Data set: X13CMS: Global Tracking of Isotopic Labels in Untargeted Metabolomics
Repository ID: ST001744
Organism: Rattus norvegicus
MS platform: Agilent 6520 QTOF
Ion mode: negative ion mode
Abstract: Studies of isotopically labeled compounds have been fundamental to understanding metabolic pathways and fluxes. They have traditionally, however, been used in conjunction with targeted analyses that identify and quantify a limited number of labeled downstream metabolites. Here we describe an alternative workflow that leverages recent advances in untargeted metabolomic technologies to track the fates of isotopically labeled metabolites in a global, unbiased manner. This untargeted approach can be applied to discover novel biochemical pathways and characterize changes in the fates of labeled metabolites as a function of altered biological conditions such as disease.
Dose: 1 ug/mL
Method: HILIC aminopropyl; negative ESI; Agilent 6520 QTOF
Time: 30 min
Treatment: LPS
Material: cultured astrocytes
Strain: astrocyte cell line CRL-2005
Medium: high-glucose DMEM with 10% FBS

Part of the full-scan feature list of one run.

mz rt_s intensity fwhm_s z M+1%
241.215 310 4.2e4 49 1 19
504.348 311 1.2e4 45 1 34
463.322 312 8.9e4 34 1 28
215.031 313 6.7e4 112 - -
153.015 313 3.0e4 84 - -
217.030 313 2.3e4 112 - -
256.057 322 2.8e4 76 - -
227.199 330 8.9e4 41 1 16
482.171 330 1.7e4 40 1 33
447.130 333 2.1e4 50 1 26
627.191 333 1.2e4 58 1 33
211.078 336 1.5e4 76 - -
151.059 338 7.1e4 76 1 7
258.055 342 1.1e4 79 - -
280.101 348 2.4e4 85 - -
283.076 351 3.2e4 69 1 12
213.184 352 1.3e4 40 - -
449.153 356 1.2e4 55 - -
400.142 358 2.5e4 90 - -
220.080 359 5.1e4 86 - -
141.015 370 3.7e4 78 - -
181.069 371 5.5e5 108 1 7
199.168 374 1.8e4 34 - -
201.036 374 1.4e4 107 - -
126.904 378 2.9e4 18 - -
82.954 380 2.8e4 21 - -
168.065 395 3.0e5 27 1 10
150.052 396 2.2e4 42 - -
348.126 397 4.1e4 28 - -
351.176 397 1.7e4 45 - -
209.065 398 1.6e4 104 - -
885.539 409 1.7e4 38 - -
97.006 409 1.6e4 39 - -
110.975 411 2.6e5 23 - -
79.957 411 1.2e4 16 - -
291.041 412 2.2e4 20 - -
337.087 413 9.5e4 36 1 14
361.124 413 6.7e4 144 - -
883.524 413 1.2e4 31 - -
157.036 415 7.8e5 35 1 6
